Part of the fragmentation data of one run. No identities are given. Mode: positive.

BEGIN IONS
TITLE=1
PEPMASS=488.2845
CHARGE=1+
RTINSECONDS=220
196.1082 999
178.0975 265
488.2914 222
110.0718 82
184.1084 68
197.1115 42
180.1025 33
168.1019 22
END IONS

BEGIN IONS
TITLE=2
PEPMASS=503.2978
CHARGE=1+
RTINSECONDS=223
503.2935 999
485.2885 63
439.0099 34
256.2778 31
54.9999 27
54.9024 24
END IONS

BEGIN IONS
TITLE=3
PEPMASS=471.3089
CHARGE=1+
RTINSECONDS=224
180.1020 999
303.1703 284
347.1603 260
471.3130 61
124.0758 56
168.0654 50
166.0868 22
END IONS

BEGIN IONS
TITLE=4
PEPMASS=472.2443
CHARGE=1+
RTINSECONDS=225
180.1020 999
303.1702 284
347.1602 243
124.0759 53
181.1053 47
168.0658 38
472.2437 24
348.1643 22
304.1751 21
END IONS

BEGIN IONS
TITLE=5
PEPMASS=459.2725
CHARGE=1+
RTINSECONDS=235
459.2697 999
109.1019 173
441.2595 147
69.0706 93
93.0705 91
385.7325 84
159.1167 82
145.1013 80
121.1018 79
95.0861 77
81.0708 74
97.0648 70
93.0200 68
301.6811 67
END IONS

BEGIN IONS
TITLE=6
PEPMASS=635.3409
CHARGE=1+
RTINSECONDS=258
331.1627 999
202.0839 509
140.0685 299
206.0788 207
327.1678 189
148.0735 165
204.0634 123
635.3355 82
332.1663 82
331.2000 76
440.2655 56
328.1775 55
555.1671 50
84.0651 48
END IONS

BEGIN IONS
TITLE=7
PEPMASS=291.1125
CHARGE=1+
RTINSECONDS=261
289.0972 999
291.1128 791
END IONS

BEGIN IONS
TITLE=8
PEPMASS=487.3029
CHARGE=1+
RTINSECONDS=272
487.2982 999
469.2893 157
133.1011 54
353.9851 49
80.9484 44
345.9705 40
105.0706 39
END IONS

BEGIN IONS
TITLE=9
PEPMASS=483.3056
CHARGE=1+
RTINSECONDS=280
483.3098 999
75.0270 817
92.0533 244
147.1169 98
59.0499 64
428.2936 62
178.0425 50
159.1181 47
END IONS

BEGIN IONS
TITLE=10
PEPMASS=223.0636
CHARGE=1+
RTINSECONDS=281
223.0637 999
207.0318 121
199.9966 64
209.0106 62
95.0858 56
91.0580 55
72.0977 40
74.0973 32
64.9635 31
62.9792 30
END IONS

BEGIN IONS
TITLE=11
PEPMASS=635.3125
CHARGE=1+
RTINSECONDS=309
349.1436 999
367.1541 448
224.0595 188
510.2273 162
331.1337 135
456.2174 115
180.1019 101
242.0700 96
350.1464 92
385.1431 68
372.1595 56
361.1441 46
254.0704 45
343.1395 42
END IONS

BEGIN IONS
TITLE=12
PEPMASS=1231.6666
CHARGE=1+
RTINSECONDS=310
349.1437 999
367.1543 468
224.0602 105
456.2190 97
331.1317 97
510.2305 85
385.1436 85
635.3130 47
350.1475 38
242.0706 38
347.1254 37
372.1610 35
361.1423 31
1130.5699 28
END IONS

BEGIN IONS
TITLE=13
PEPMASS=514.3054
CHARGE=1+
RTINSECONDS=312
180.1020 999
349.1436 188
301.1558 169
181.1056 123
318.1606 116
367.1575 89
429.1711 66
242.0704 61
224.0588 59
157.9401 57
91.8827 56
121.0871 52
123.0141 51
END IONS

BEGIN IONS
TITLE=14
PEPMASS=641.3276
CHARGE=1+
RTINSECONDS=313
224.0659 999
337.1506 709
212.0659 317
315.1688 154
349.1511 124
338.1531 62
196.7675 51
349.7492 50
233.1499 45
342.7757 44
58.0401 42
END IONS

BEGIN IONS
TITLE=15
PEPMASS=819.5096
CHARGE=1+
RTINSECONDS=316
447.2415 999
429.2337 215
448.2464 106
364.3688 88
459.5583 86
744.2656 80
677.3304 72
273.7045 65
63.0619 56
65.0111 52
END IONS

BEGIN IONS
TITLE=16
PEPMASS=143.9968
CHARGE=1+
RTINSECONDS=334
122.0195 999
84.9603 995
88.0238 506
79.0184 429
121.9666 255
102.9707 229
120.9813 129
56.9656 113
97.0081 84
120.0237 73
128.0621 63
70.0133 61
134.0125 49
116.0024 45
END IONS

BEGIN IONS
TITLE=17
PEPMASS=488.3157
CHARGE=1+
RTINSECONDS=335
488.3156 999
425.2793 52
426.7843 52
343.1389 51
405.7000 49
94.0023 46
270.2325 45
64.9213 36
END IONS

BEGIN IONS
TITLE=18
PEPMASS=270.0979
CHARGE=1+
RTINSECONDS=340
242.0668 999
270.0982 797
186.0047 85
67.0550 60
81.0703 59
END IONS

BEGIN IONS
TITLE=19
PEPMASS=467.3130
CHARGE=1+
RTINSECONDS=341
467.3139 999
104.1076 102
184.0738 83
169.5136 30
50.1315 30
52.8430 24
59.7004 22
59.3727 22
END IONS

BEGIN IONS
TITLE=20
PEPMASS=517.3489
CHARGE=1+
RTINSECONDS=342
517.3444 999
499.3372 111
448.0330 82
357.2368 73
127.8616 69
211.1269 64
211.9785 61
135.1403 59
74.8969 57
77.9937 56
70.9810 54
65.0137 51
END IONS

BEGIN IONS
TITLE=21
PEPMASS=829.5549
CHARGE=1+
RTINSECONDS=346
437.2641 999
438.2658 129
436.2508 122
435.2454 91
66.9722 48
166.1692 41
85.1081 40
74.9269 39
102.8872 35
END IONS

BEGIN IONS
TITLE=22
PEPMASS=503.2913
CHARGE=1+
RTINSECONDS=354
439.2934 999
503.2918 642
324.2294 204
440.2976 152
439.2324 48
395.2691 42
104.1074 41
352.2249 31
369.2515 24
280.3165 21
END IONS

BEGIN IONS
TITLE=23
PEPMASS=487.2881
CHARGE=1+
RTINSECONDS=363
80.9485 999
487.2809 591
183.1173 69
118.9704 68
383.2587 67
90.9472 60
END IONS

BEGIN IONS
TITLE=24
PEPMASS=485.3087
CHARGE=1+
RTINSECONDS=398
89.1113 999
313.9124 929
81.9128 772
75.9800 701
END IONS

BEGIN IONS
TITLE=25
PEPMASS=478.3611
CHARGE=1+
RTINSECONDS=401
478.3617 999
80.9484 109
372.8328 53
151.9174 52
329.6524 51
85.0207 40
END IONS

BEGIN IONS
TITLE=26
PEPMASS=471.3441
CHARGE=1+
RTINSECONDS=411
471.3457 999
173.1329 76
88.9017 48
53.9781 41
END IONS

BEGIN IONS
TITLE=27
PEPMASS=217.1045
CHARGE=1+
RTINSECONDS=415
217.1047 999
80.9485 190
133.1016 115
121.1016 81
110.1491 71
142.8186 70
59.0541 56
65.0033 54
END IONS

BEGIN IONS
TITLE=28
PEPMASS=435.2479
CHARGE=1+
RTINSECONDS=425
435.2479 999
299.1957 113
85.0194 48
50.0330 41
END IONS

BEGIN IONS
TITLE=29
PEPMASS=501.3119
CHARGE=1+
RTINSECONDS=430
483.3463 999
269.1258 590
51.0263 454
63.0870 430
END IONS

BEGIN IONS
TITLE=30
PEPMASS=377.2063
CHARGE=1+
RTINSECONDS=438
377.2063 999
229.1178 481
373.2976 53
89.1270 52
129.8544 47
END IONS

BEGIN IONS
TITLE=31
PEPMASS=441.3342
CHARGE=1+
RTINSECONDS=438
441.3339 999
109.1017 148
84.0813 119
95.0861 107
81.0706 91
107.0860 87
149.1340 73
137.1327 55
135.1165 52
123.1173 52
410.1533 51
269.1446 47
234.0817 44
142.1055 40
END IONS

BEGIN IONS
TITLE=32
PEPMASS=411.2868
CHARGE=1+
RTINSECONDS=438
411.2822 999
327.2289 229
389.1982 154
259.1669 141
299.1993 114
371.1913 100
271.2051 98
107.0861 76
285.2226 73
271.1740 65
108.1460 57
61.0082 52
END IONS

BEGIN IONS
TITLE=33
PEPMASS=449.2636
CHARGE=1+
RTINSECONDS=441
449.2638 999
299.1950 279
371.9901 34
342.1199 31
317.8364 31
95.0326 28
54.0783 25
END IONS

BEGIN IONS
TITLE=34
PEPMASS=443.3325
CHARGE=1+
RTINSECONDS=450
443.3343 999
109.1015 134
165.0912 125
95.0861 72
149.0966 71
201.8164 60
81.0704 50
177.9475 46
144.0189 45
END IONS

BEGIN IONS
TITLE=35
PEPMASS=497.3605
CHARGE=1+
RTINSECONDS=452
497.3615 999
479.3484 263
70.0659 205
155.0105 103
331.3635 80
331.4043 76
431.9170 73
450.2971 70
70.0148 59
98.9849 59
55.9198 43
END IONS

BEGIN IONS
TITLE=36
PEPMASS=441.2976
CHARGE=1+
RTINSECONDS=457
441.2955 999
107.0859 105
95.0862 104
81.0705 90
135.1169 84
109.1018 74
123.1175 73
149.1329 65
69.0709 65
121.1017 57
147.1163 54
305.7573 52
173.1325 50
399.0301 49
END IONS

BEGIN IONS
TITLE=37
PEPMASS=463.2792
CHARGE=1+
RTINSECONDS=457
463.2794 999
299.1958 438
300.2014 33
342.0599 28
154.9260 28
218.9521 27
128.9843 24
78.8870 22
END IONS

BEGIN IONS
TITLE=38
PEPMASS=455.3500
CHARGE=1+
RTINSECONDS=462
455.3517 999
141.0734 154
143.0893 24
84.0818 21
155.1725 18
99.0270 18
107.0857 17
103.8582 17
107.9615 15
END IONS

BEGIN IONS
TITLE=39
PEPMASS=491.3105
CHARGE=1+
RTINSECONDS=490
491.3107 999
341.2426 299
141.0732 89
342.2498 42
151.1471 30
168.2013 28
430.7965 28
58.0203 24
END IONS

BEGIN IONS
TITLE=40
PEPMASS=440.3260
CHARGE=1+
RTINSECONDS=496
440.3254 999
158.0340 241
402.3633 90
238.9585 83
345.8652 73
109.1014 70
END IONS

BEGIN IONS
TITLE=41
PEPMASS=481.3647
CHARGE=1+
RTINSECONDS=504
481.3664 999
463.3556 147
177.8651 69
260.1223 65
412.0824 63
157.8839 54
END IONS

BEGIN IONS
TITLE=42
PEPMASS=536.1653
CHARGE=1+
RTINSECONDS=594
299.0614 999
167.0553 369
91.0577 253
149.0450 143
344.9776 111
281.0512 106
239.0946 102
225.0428 80
415.0341 79
300.0626 76
73.0476 73
277.9841 71
513.8209 70
399.1812 65
END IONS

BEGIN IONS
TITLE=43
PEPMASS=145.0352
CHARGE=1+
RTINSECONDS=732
122.0196 999
84.9603 144
121.9665 119
97.0081 85
145.0354 45
102.9707 34
62.9299 21
END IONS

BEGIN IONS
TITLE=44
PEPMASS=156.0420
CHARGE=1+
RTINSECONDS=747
156.0421 999
113.9640 977
72.9378 733
131.9744 603
90.9482 236
74.0971 186
130.0636 99
115.9643 78
114.9658 74
132.9761 72
108.9586 72
73.9382 53
133.9747 37
96.9385 29
END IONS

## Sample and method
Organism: Rattus norvegicus
Instrument: Q Exactive
Sleep: ad libitum
Treatment: prebiotic diet (GOS and polydextrose)
Latitude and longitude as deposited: 42.06 N, 87.67 W
Strain: Sprague Dawley
Time: time point 4
Method: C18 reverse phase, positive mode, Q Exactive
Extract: methanol-water methanol-water (1:1)
Material: feces
Dataset: ONR Primary - Stool and Plasma
Keywords: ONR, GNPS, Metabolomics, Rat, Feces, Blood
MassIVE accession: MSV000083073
